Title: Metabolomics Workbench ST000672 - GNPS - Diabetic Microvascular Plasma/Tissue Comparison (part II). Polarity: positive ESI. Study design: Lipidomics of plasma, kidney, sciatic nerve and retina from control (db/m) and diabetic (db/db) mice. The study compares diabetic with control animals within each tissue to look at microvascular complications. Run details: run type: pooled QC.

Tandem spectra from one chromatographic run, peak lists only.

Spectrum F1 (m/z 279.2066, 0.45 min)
ions = [(54.988, 18), (71.954, 16), (88.114, 53), (98.976, 999), (116.986, 16), (121.029, 21), (123.116, 54), (128.058, 13), (140.073, 33), (144.089, 12), (149.023, 295), (158.997, 666), (159.032, 674), (171.034, 11), (173.056, 38), (177.004, 23), (177.045, 15), (178.124, 24), (183.035, 20), (196.910, 20), (201.046, 178), (205.085, 24), (206.117, 215), (219.019, 144), (219.054, 248), (219.091, 154), (262.163, 23), (279.206, 573)]

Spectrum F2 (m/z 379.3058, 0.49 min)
ions = [(57.082, 13), (88.113, 402), (121.100, 13), (154.933, 43), (196.945, 64), (210.139, 17), (212.138, 25), (214.955, 366), (214.978, 25), (256.964, 55), (256.974, 18), (256.992, 18), (257.005, 18), (258.956, 139), (277.180, 19), (278.188, 72), (279.093, 38), (280.101, 67), (292.218, 128), (296.183, 44), (303.196, 30), (305.190, 30), (319.027, 144), (334.225, 126), (344.225, 11), (362.245, 362), (362.265, 82), (379.304, 999)]

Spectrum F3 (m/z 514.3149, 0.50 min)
ions = [(83.087, 16), (100.113, 101), (119.085, 51), (135.080, 14), (139.124, 15), (281.143, 11), (329.207, 6), (387.177, 6), (415.214, 102), (512.678, 12), (514.318, 999)]

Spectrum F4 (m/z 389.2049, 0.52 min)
ions = [(69.039, 28), (77.040, 98), (78.050, 27), (79.054, 36), (79.063, 23), (80.059, 19), (88.113, 29), (103.055, 21), (104.054, 57), (105.070, 999), (106.074, 533), (107.078, 196), (119.059, 17), (120.053, 45), (121.064, 122), (121.080, 17), (122.070, 84), (123.072, 46), (130.061, 47), (147.063, 28), (147.078, 25), (149.069, 25), (246.058, 33), (269.115, 34), (282.102, 35), (329.007, 19), (372.299, 80), (372.332, 50)]

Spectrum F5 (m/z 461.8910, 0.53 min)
ions = [(74.093, 145), (76.078, 49), (107.089, 116), (119.086, 736), (119.100, 245), (120.086, 884), (135.079, 653), (282.141, 94), (341.021, 623), (415.199, 115), (416.199, 172), (416.214, 999), (416.240, 229), (417.216, 861), (429.083, 349), (444.250, 474), (445.204, 356)]

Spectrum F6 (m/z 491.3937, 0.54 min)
ions = [(60.081, 8), (74.095, 18), (102.129, 29), (104.105, 20), (115.087, 8), (116.144, 490), (116.888, 21), (376.251, 27), (376.261, 15), (388.172, 16), (392.252, 21), (409.164, 672), (431.133, 41), (431.150, 11), (491.392, 999)]

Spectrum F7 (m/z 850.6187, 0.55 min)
ions = [(376.259, 140), (414.207, 11), (475.363, 999), (790.459, 40), (850.618, 131)]

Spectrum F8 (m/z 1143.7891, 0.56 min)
ions = [(376.259, 652), (393.285, 999), (751.509, 320), (768.535, 920), (1143.788, 333)]

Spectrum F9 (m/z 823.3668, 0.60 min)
ions = [(409.163, 283), (437.194, 999), (823.367, 298)]

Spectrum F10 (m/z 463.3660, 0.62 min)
ions = [(88.113, 739), (376.259, 171), (463.364, 999)]

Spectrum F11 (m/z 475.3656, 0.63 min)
ions = [(59.063, 11), (83.086, 10), (88.113, 14), (100.113, 75), (292.202, 11), (293.186, 16), (302.186, 32), (376.259, 907), (415.210, 15), (416.214, 21), (473.854, 12), (475.363, 999)]

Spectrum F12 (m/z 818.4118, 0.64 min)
ions = [(119.085, 93), (135.079, 32), (267.122, 20), (281.136, 33), (295.116, 15), (369.167, 10), (387.180, 236), (397.201, 23), (404.206, 146), (413.890, 13), (415.209, 999), (432.237, 480), (801.406, 12), (818.409, 357)]

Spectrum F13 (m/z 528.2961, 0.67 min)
ions = [(88.114, 12), (88.120, 6), (97.065, 7), (100.114, 35), (107.087, 10), (113.071, 8), (114.065, 39), (114.090, 53), (114.102, 7), (119.087, 206), (133.071, 14), (135.078, 54), (153.099, 24), (206.008, 6), (248.023, 13), (281.136, 45), (281.148, 9), (295.121, 40), (408.135, 8), (415.210, 458), (422.222, 29), (441.246, 8), (468.096, 13), (468.124, 73), (468.171, 55), (511.350, 14), (526.654, 9), (528.297, 999)]

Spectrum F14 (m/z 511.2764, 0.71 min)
ions = [(59.064, 25), (88.113, 150), (97.078, 999), (309.172, 56), (389.110, 190), (390.237, 317), (416.211, 65), (511.271, 926)]

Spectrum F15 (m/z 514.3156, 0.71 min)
ions = [(55.057, 6), (83.087, 16), (100.113, 169), (119.086, 92), (135.080, 21), (281.138, 19), (295.117, 5), (397.205, 5), (415.211, 222), (512.680, 9), (514.316, 999)]

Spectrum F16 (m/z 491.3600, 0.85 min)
ions = [(59.063, 97), (88.113, 12), (100.114, 38), (101.116, 9), (102.134, 29), (116.141, 24), (207.110, 29), (224.138, 36), (292.878, 30), (308.199, 162), (310.889, 22), (349.277, 10), (371.039, 10), (371.207, 17), (374.242, 103), (374.256, 53), (392.257, 502), (400.283, 14), (404.294, 14), (430.859, 11), (431.158, 58), (431.203, 32), (431.232, 11), (473.243, 13), (474.189, 14), (474.315, 12), (489.758, 16), (491.362, 999)]

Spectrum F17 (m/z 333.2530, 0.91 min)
ions = [(84.085, 68), (88.072, 35), (88.114, 104), (98.982, 37), (98.986, 83), (101.121, 19), (121.103, 41), (143.108, 133), (157.085, 70), (194.905, 155), (208.034, 445), (213.018, 81), (224.071, 97), (227.207, 168), (236.161, 228), (254.992, 118), (256.967, 89), (259.175, 30), (271.245, 61), (272.934, 322), (273.120, 123), (277.184, 124), (282.056, 93), (288.253, 92), (298.253, 64), (333.254, 999)]

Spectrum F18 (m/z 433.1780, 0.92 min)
ions = [(59.064, 52), (88.111, 32), (115.056, 54), (119.087, 591), (120.088, 277), (123.114, 37), (133.063, 146), (135.084, 176), (136.087, 98), (310.891, 59), (312.995, 60), (319.283, 90), (321.235, 30), (336.305, 93), (387.200, 33), (388.175, 166), (416.211, 861), (416.230, 660), (416.256, 172), (433.176, 999)]

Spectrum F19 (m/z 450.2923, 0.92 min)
ions = [(59.068, 10), (88.112, 15), (119.085, 183), (135.079, 19), (147.027, 6), (227.136, 10), (301.190, 12), (327.959, 13), (329.198, 6), (363.208, 10), (406.225, 56), (432.907, 7), (433.181, 420), (433.223, 7), (450.292, 999)]

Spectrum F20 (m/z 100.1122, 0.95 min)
ions = [(53.040, 24), (55.058, 999), (55.084, 10), (71.957, 10), (83.088, 877), (100.115, 896)]

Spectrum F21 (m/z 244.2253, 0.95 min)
ions = [(62.064, 84), (82.998, 470), (88.116, 125), (101.008, 999), (101.948, 185), (121.103, 205), (124.024, 653), (131.090, 92), (139.108, 141), (142.977, 239), (143.013, 159), (143.058, 920), (160.071, 101), (173.131, 140), (184.081, 633), (203.032, 114), (203.078, 114), (203.093, 380), (203.118, 114), (208.171, 154), (209.112, 116), (209.146, 116), (209.160, 251), (226.179, 140), (227.104, 80), (227.126, 121), (227.173, 121), (227.191, 121)]

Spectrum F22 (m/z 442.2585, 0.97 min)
ions = [(59.064, 145), (83.091, 129), (88.113, 273), (100.116, 376), (102.124, 58), (102.131, 95), (115.080, 50), (117.088, 102), (182.977, 32), (217.923, 52), (229.131, 142), (230.246, 143), (313.162, 83), (425.235, 145), (425.307, 48), (442.265, 999)]

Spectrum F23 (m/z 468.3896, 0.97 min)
ions = [(88.117, 17), (89.061, 53), (102.131, 13), (125.001, 15), (133.084, 65), (177.109, 24), (184.073, 163), (213.184, 13), (230.242, 40), (259.974, 29), (283.174, 390), (415.323, 45), (450.298, 23), (451.352, 113), (468.390, 999)]

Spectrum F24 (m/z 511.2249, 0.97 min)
ions = [(88.113, 5), (119.083, 50), (175.011, 9), (187.016, 24), (215.044, 38), (227.049, 13), (255.075, 12), (275.058, 14), (293.094, 29), (315.087, 8), (333.123, 30), (333.139, 8), (350.163, 8), (393.148, 274), (433.178, 118), (511.224, 999)]

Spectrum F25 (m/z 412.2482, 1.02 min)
ions = [(83.087, 50), (88.115, 176), (100.113, 527), (100.890, 22), (109.102, 31), (123.112, 33), (325.281, 106), (338.208, 54), (339.211, 105), (339.225, 115), (352.187, 69), (359.300, 28), (371.172, 71), (395.087, 58), (395.324, 88), (412.252, 999)]

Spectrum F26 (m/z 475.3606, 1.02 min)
ions = [(88.082, 26), (88.113, 142), (89.115, 64), (100.114, 115), (123.119, 53), (133.106, 16), (162.135, 52), (167.163, 35), (251.058, 65), (256.958, 33), (302.185, 35), (307.112, 60), (336.189, 25), (363.165, 123), (376.258, 461), (402.243, 129), (419.232, 56), (458.248, 29), (458.267, 51), (458.298, 29), (475.360, 999)]

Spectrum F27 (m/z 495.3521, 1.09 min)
ions = [(86.100, 13), (88.114, 128), (184.070, 109), (184.077, 60), (185.081, 13), (374.921, 9), (374.954, 80), (408.233, 9), (408.258, 65), (417.183, 47), (477.317, 30), (495.346, 999)]

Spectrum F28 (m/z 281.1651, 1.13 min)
ions = [(57.074, 55), (67.057, 36), (81.069, 37), (83.086, 35), (94.036, 37), (98.978, 37), (100.971, 36), (121.032, 49), (122.032, 39), (123.030, 37), (127.081, 38), (149.023, 514), (150.027, 999), (151.028, 983), (159.035, 27), (161.000, 80), (161.039, 51), (205.086, 24), (205.188, 24), (206.087, 53), (207.091, 128), (207.104, 43), (207.174, 24), (222.138, 50), (239.152, 45), (245.230, 43), (263.228, 86), (281.163, 488)]

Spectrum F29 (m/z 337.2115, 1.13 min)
ions = [(59.063, 802), (193.172, 18), (216.948, 176), (236.147, 20), (251.136, 10), (253.164, 30), (254.055, 71), (254.148, 71), (254.163, 61), (258.941, 82), (277.153, 42), (279.091, 100), (295.180, 44), (295.209, 99), (320.172, 23), (337.215, 999)]

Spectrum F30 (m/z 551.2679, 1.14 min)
ions = [(59.063, 108), (119.050, 11), (119.085, 29), (120.087, 22), (265.103, 10), (343.090, 9), (399.186, 20), (400.168, 5), (400.189, 46), (413.320, 10), (431.040, 16), (534.258, 101), (534.285, 12), (534.369, 6), (551.269, 999)]

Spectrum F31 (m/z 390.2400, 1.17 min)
ions = [(57.074, 29), (59.062, 7), (88.112, 45), (100.116, 15), (102.124, 6), (105.075, 6), (154.102, 7), (175.145, 33), (177.066, 12), (214.125, 9), (230.156, 38), (243.176, 9), (283.175, 10), (289.065, 10), (297.156, 15), (303.234, 10), (306.181, 241), (307.157, 10), (327.258, 5), (332.260, 22), (349.058, 28), (355.270, 39), (355.304, 11), (373.178, 29), (373.238, 29), (373.291, 6), (373.337, 6), (390.238, 999)]

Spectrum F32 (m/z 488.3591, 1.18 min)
ions = [(57.077, 6), (74.099, 24), (88.115, 26), (89.058, 24), (89.115, 19), (100.113, 14), (102.128, 50), (121.069, 17), (133.086, 13), (133.099, 7), (165.089, 51), (177.112, 15), (177.125, 8), (195.126, 46), (209.120, 25), (233.189, 52), (259.216, 14), (271.159, 9), (277.218, 82), (315.190, 15), (359.207, 198), (391.338, 210), (391.363, 9), (408.365, 150), (471.280, 19), (471.328, 473), (471.371, 12), (488.355, 999)]

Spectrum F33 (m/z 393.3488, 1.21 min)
ions = [(123.114, 13), (209.128, 22), (275.174, 15), (292.204, 28), (293.188, 16), (302.187, 47), (320.259, 57), (376.260, 999), (393.349, 316)]

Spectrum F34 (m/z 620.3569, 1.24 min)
ions = [(88.113, 99), (88.124, 18), (101.103, 7), (227.122, 15), (540.438, 91), (540.458, 65), (560.211, 8), (603.406, 32), (620.357, 999)]

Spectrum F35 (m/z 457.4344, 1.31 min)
ions = [(59.063, 159), (88.113, 690), (95.085, 42), (101.025, 11), (102.124, 65), (337.187, 40), (337.205, 92), (345.942, 20), (397.231, 107), (397.291, 57), (423.240, 67), (440.264, 68), (457.436, 999)]

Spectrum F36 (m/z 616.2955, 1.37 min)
ions = [(88.114, 190), (185.161, 11), (427.282, 18), (493.845, 10), (496.375, 15), (498.151, 30), (511.972, 10), (556.267, 5), (557.140, 16), (557.168, 117), (557.196, 26), (581.292, 5), (581.384, 5), (599.277, 34), (616.299, 999)]

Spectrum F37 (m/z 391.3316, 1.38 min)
ions = [(57.073, 22), (71.086, 28), (113.133, 27), (121.031, 24), (123.117, 19), (149.023, 999), (167.033, 125), (252.195, 23), (261.148, 15), (270.989, 11), (279.156, 83), (318.244, 129), (391.331, 503)]

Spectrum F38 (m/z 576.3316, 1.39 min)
ions = [(88.113, 340), (120.962, 11), (133.087, 11), (164.010, 6), (177.119, 6), (277.214, 6), (283.182, 9), (285.284, 7), (413.282, 5), (435.250, 37), (455.173, 6), (462.982, 12), (479.186, 6), (479.395, 95), (487.237, 8), (489.234, 7), (496.424, 193), (516.018, 9), (531.195, 22), (533.231, 49), (559.381, 11), (576.330, 999)]

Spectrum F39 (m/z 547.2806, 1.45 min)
ions = [(59.064, 88), (121.065, 34), (133.084, 39), (134.092, 33), (165.092, 39), (166.099, 28), (177.107, 28), (184.072, 66), (184.086, 37), (185.078, 27), (247.210, 26), (248.208, 50), (291.238, 44), (292.239, 77), (335.251, 40), (336.262, 28), (367.201, 19), (383.141, 192), (403.231, 68), (404.239, 125), (425.188, 27), (450.380, 23), (467.414, 31), (487.187, 24), (529.358, 36), (530.379, 659), (545.647, 32), (547.281, 999)]

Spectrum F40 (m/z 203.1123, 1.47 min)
ions = [(59.059, 70), (60.042, 28), (60.050, 14), (77.040, 48), (82.999, 910), (101.010, 882), (101.952, 147), (102.013, 55), (102.087, 172), (102.124, 18), (102.958, 37), (111.047, 19), (120.946, 20), (123.085, 40), (143.018, 44), (143.033, 87), (143.055, 999), (161.030, 46), (161.068, 46), (161.094, 154), (161.961, 46), (161.970, 155), (162.007, 23), (168.104, 197), (173.103, 48)]

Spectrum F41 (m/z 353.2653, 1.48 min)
ions = [(59.066, 35), (85.039, 31), (88.115, 60), (100.114, 45), (165.090, 44), (224.152, 26), (224.173, 45), (226.157, 45), (232.924, 39), (236.200, 53), (240.126, 33), (250.180, 59), (252.145, 36), (252.183, 27), (254.165, 27), (269.128, 42), (270.123, 62), (270.182, 28), (274.933, 43), (279.264, 29), (280.171, 29), (293.180, 64), (311.179, 30), (335.243, 41), (335.266, 31), (335.325, 31), (336.285, 75), (353.264, 999)]

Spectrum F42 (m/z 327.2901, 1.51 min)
ions = [(77.040, 29), (80.974, 49), (88.114, 151), (98.985, 999), (100.113, 44), (119.087, 74), (152.061, 137), (153.068, 75), (168.057, 107), (174.992, 560), (197.126, 42), (215.025, 198), (228.091, 117), (229.100, 39), (233.037, 104), (235.153, 27), (240.175, 69), (251.001, 708), (251.044, 120), (267.008, 70), (267.162, 137), (282.137, 33), (285.161, 29), (309.192, 93), (309.287, 45), (310.173, 78), (310.231, 61), (327.286, 304)]

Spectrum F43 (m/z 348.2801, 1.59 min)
ions = [(55.059, 32), (82.077, 26), (88.115, 164), (98.985, 513), (100.113, 113), (113.060, 101), (124.117, 32), (174.991, 75), (176.989, 322), (201.107, 60), (205.024, 20), (247.119, 67), (247.259, 22), (252.981, 45), (252.997, 277), (254.995, 260), (265.152, 115), (313.272, 276), (331.001, 884), (331.038, 39), (331.232, 328), (348.281, 999)]

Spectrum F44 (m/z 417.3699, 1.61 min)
ions = [(88.114, 999), (89.116, 95), (344.264, 93), (357.181, 95), (381.317, 131), (400.287, 101), (417.372, 531)]

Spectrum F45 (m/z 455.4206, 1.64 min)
ions = [(59.062, 54), (62.073, 67), (69.047, 47), (83.083, 13), (88.114, 453), (102.126, 43), (191.181, 39), (216.061, 62), (225.120, 85), (313.277, 50), (314.281, 999), (367.182, 108), (367.201, 54), (368.218, 109), (373.211, 365), (394.254, 56), (414.271, 216), (420.338, 87), (437.280, 325), (437.353, 222), (455.417, 614)]

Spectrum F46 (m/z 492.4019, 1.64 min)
ions = [(60.083, 12), (85.103, 18), (88.106, 14), (88.115, 16), (100.108, 15), (102.128, 126), (177.123, 26), (224.028, 30), (251.048, 220), (281.167, 33), (307.112, 194), (307.139, 65), (363.172, 546), (363.209, 57), (407.197, 70), (419.236, 331), (419.274, 30), (431.186, 62), (457.328, 21), (475.294, 999)]

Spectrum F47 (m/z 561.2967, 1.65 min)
ions = [(59.063, 104), (233.023, 24), (440.960, 8), (501.147, 69), (501.185, 139), (501.242, 69), (544.388, 50), (561.294, 999)]

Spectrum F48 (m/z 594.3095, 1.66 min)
ions = [(104.107, 45), (162.944, 7), (162.950, 11), (184.079, 16), (282.037, 15), (295.199, 45), (313.271, 16), (419.203, 42), (427.348, 30), (431.181, 18), (431.211, 24), (475.215, 64), (478.257, 71), (478.285, 51), (495.229, 108), (534.174, 20), (534.278, 14), (534.296, 85), (535.270, 7), (594.309, 999)]

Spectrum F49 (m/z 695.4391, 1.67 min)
ions = [(184.074, 40), (367.189, 744), (531.060, 34), (541.118, 103), (580.532, 999), (580.569, 71), (598.478, 324), (598.507, 108), (695.435, 446)]

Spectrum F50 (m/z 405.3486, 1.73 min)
ions = [(59.064, 5), (81.072, 8), (101.110, 6), (123.118, 45), (241.028, 6), (256.973, 15), (266.205, 15), (266.218, 22), (304.263, 19), (322.150, 11), (322.222, 8), (332.259, 245), (332.291, 5), (343.197, 29), (344.201, 15), (344.990, 5), (345.199, 62), (347.189, 11), (388.184, 14), (405.348, 999)]

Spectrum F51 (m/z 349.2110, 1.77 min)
ions = [(59.064, 19), (88.112, 17), (98.983, 44), (100.118, 7), (113.058, 13), (149.022, 9), (186.110, 13), (229.032, 11), (232.115, 7), (244.883, 19), (247.904, 19), (248.138, 7), (250.158, 8), (254.904, 37), (263.148, 15), (265.169, 19), (266.146, 16), (272.990, 26), (286.893, 40), (290.172, 8), (296.917, 61), (314.919, 48), (331.952, 40), (332.003, 14), (332.014, 13), (332.216, 9), (332.292, 13), (349.211, 999)]
